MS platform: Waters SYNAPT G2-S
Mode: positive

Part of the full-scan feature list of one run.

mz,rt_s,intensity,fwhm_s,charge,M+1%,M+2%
679.445,341,7.8e2,37,-,-,-
747.554,341,7.2e2,46,-,-,-
455.209,341,7.0e2,66,-,-,-
577.514,341,6.8e2,37,-,-,-
605.403,341,6.2e2,29,-,-,-
402.406,341,5.0e2,25,-,-,-
318.278,346,7.5e2,137,-,-,-
389.250,346,7.0e2,62,-,-,-
233.164,346,6.0e2,46,-,-,-
753.237,346,5.8e2,21,-,-,-
600.465,346,5.7e2,37,-,-,-
403.360,346,5.6e2,37,-,-,-
792.671,346,5.4e2,25,-,-,-
838.610,346,4.8e2,41,-,-,-
497.233,349,2.4e3,262,-,-,-
598.282,349,9.5e2,45,-,-,-
158.154,349,5.9e2,34,-,-,-
789.606,349,5.6e2,33,-,-,-
818.651,349,4.7e2,29,-,-,-
688.203,354,1.6e3,46,-,-,-
717.362,354,1.4e3,130,-,-,-
640.579,354,1.1e3,25,-,-,-
561.379,354,6.0e2,21,-,-,-
344.298,354,6.0e2,46,-,-,-
284.295,354,5.8e2,46,-,-,-
487.334,354,4.8e2,54,-,-,-
210.158,358,9.9e2,195,-,-,-
775.617,358,9.1e2,187,-,-,-
239.149,358,7.3e2,16,-,-,-
270.217,358,5.6e2,17,-,-,-
199.180,361,8.8e2,312,-,-,-
761.390,361,8.6e2,116,-,-,-
167.154,361,8.4e2,245,-,-,-
571.270,361,7.3e2,65,-,-,-
459.273,361,7.3e2,50,-,-,-
824.767,361,6.6e2,58,-,-,-
328.210,361,6.2e2,70,-,-,-
666.601,361,4.6e2,46,-,-,-
845.702,366,2.0e3,29,-,-,-
629.312,366,1.5e3,159,-,-,-
366.160,366,1.4e3,157,-,-,-
787.582,366,1.1e3,96,-,-,-
745.554,366,1.0e3,53,-,-,-
575.494,366,8.1e2,62,-,-,-
423.218,366,6.8e2,34,-,-,-
759.560,366,6.6e2,21,-,-,-
810.747,366,6.2e2,29,-,-,-
276.193,366,4.8e2,41,-,-,-
841.677,370,1.2e3,41,-,-,-
454.211,370,9.5e2,250,-,-,-
437.233,370,8.7e2,91,-,-,-
802.628,370,8.2e2,29,-,-,-
168.150,370,7.8e2,87,-,-,-
760.578,370,7.7e2,75,-,-,-
323.132,370,6.5e2,66,-,-,-
357.238,375,8.9e2,24,-,-,-
813.603,375,7.8e2,103,-,-,-
561.372,378,8.2e2,24,-,-,-
523.301,378,8.1e2,54,-,-,-
367.154,378,7.8e2,99,-,-,-
761.563,378,6.8e2,25,-,-,-
438.313,378,6.7e2,29,-,-,-
120.982,378,6.6e2,116,-,-,-
705.491,378,5.4e2,46,-,-,-
184.169,383,8.5e2,67,-,-,-
693.456,383,7.7e2,87,-,-,-
459.306,383,7.7e2,21,-,-,-
790.598,383,7.2e2,29,-,-,-
308.232,383,6.6e2,54,-,-,-
385.292,383,6.0e2,46,-,-,-
748.552,383,5.3e2,36,-,-,-
707.128,387,1.6e3,84,-,-,-
801.641,387,1.2e3,29,-,-,-
814.626,387,1.2e3,91,-,-,-
785.390,387,1.1e3,29,-,-,-
278.953,387,1.1e3,120,-,-,-
360.957,387,9.8e2,103,-,-,-
353.210,387,8.3e2,36,-,-,-
270.217,390,1.6e3,58,-,-,-
839.632,395,1.0e3,21,-,-,-
731.538,395,8.6e2,58,-,-,-
230.151,395,7.4e2,51,-,-,-
251.046,395,6.5e2,45,-,-,-
271.149,395,6.5e2,41,-,-,-
277.190,399,1.0e3,171,-,-,-
489.311,399,9.2e2,34,-,-,-
607.468,399,7.4e2,34,-,-,-
156.149,404,2.3e3,109,-,-,-
450.173,404,2.1e3,43,-,-,-
832.679,404,1.8e3,72,-,-,-
280.191,404,1.5e3,92,-,-,-
311.241,404,1.2e3,55,-,-,-
608.385,404,1.1e3,162,-,-,-
294.929,404,1.0e3,113,-,-,-
228.102,404,9.8e2,82,-,-,-
720.517,404,8.8e2,96,-,-,-
330.157,404,8.5e2,87,-,-,-
262.980,404,8.3e2,67,-,-,-
166.134,404,8.3e2,137,-,-,-
305.186,404,8.2e2,91,-,-,-
233.162,404,7.8e2,24,-,-,-
196.918,404,6.4e2,50,-,-,-
635.415,404,5.3e2,26,-,-,-
299.160,407,2.2e3,38,-,-,-
827.648,407,2.1e3,87,1,50,-
256.964,407,1.7e3,36,-,-,-
184.181,407,1.6e3,84,-,-,-
174.124,407,1.2e3,41,-,-,-
376.931,407,1.2e3,74,-,-,-
173.079,407,1.1e3,79,-,-,-
835.594,407,1.1e3,67,-,-,-
437.205,407,1.1e3,82,-,-,-
365.134,407,1.0e3,70,-,-,-
100.112,407,1.0e3,96,-,-,-
167.082,407,8.6e2,38,-,-,-
125.026,407,7.9e2,99,-,-,-
185.092,407,7.7e2,38,-,-,-
786.230,407,7.4e2,21,-,-,-
815.613,407,7.1e2,21,-,-,-
240.986,407,7.1e2,33,-,-,-
731.132,412,2.2e3,67,1,59,-
787.608,412,2.0e3,29,-,-,-
353.217,412,2.0e3,41,-,-,-
509.358,412,1.7e3,79,-,-,-
272.197,412,1.6e3,41,-,-,-
775.617,412,1.5e3,74,1,79,-
291.084,412,1.2e3,74,-,-,-
839.619,412,1.0e3,171,-,-,-
320.217,412,9.5e2,29,-,-,-
813.610,412,9.1e2,55,-,-,-
785.231,412,8.6e2,24,-,-,-
760.574,412,8.5e2,116,-,-,-
359.239,412,8.2e2,41,-,-,-
292.202,412,7.8e2,26,-,-,-
185.165,412,7.2e2,46,-,-,-
191.140,412,6.4e2,36,-,-,-
267.218,412,6.3e2,41,-,-,-
164.128,416,1.7e3,79,-,-,-
745.544,416,1.5e3,46,-,-,-
139.123,416,1.5e3,133,-,-,-
824.555,416,1.3e3,62,-,-,-
379.136,416,1.3e3,91,-,-,-
239.113,416,1.3e3,38,-,-,-
383.253,416,1.2e3,55,-,-,-
335.110,416,1.2e3,116,-,-,-
188.128,416,1.2e3,108,-,-,-
467.185,416,1.1e3,36,-,-,-
363.163,416,1.1e3,43,-,-,-
293.186,416,1.1e3,45,-,-,-
153.139,416,9.6e2,238,-,-,-
138.091,416,9.5e2,96,-,-,-
413.269,416,9.5e2,29,-,-,-
136.061,416,8.7e2,46,-,-,-
245.234,416,7.1e2,36,-,-,-
467.243,416,6.3e2,21,-,-,-
437.312,420,2.3e3,154,-,-,-
818.668,420,2.2e3,87,1,51,-
832.685,420,2.1e3,24,-,-,-
801.632,420,2.0e3,46,1,54,-
225.063,420,1.9e3,55,-,-,-
813.630,420,1.9e3,99,-,-,-
830.671,420,1.9e3,84,-,-,-
199.132,420,1.2e3,55,-,-,-
231.084,420,1.2e3,24,-,-,-
236.165,420,1.1e3,53,-,-,-
485.300,420,1.1e3,183,-,-,-
773.578,420,1.0e3,84,-,-,-
788.600,420,1.0e3,142,-,-,-
122.072,420,8.8e2,33,-,-,-
397.251,420,8.1e2,51,-,-,-
110.071,420,7.5e2,87,-,-,-
785.595,420,7.3e2,43,-,-,-
125.108,425,2.1e3,29,-,-,-
250.191,425,1.9e3,58,-,-,-
209.090,425,1.5e3,55,-,-,-
786.601,425,1.3e3,125,-,-,-
142.134,425,1.1e3,29,-,-,-
369.176,425,1.0e3,58,-,-,-
734.533,425,9.5e2,128,-,-,-
773.595,425,9.0e2,79,-,-,-
262.181,425,8.3e2,38,-,-,-
181.133,425,8.3e2,17,-,-,-
228.170,425,8.2e2,63,-,-,-
200.176,425,8.0e2,62,-,-,-
342.018,425,7.9e2,41,-,-,-
428.373,425,7.5e2,46,-,-,-
140.069,425,6.8e2,26,-,-,-
844.682,428,2.3e3,79,-,-,-
429.087,428,2.2e3,51,-,-,-
831.668,428,2.2e3,41,-,-,-
365.276,428,2.1e3,55,-,-,-
127.073,428,2.0e3,38,-,-,-
206.129,428,1.9e3,29,-,-,-
297.216,428,1.9e3,38,-,-,-
399.250,428,1.8e3,46,-,-,-
764.534,428,1.7e3,33,-,-,-
327.195,428,1.7e3,29,-,-,-
357.244,428,1.7e3,46,-,-,-
206.117,428,1.5e3,50,-,-,-
830.658,428,1.4e3,41,-,-,-
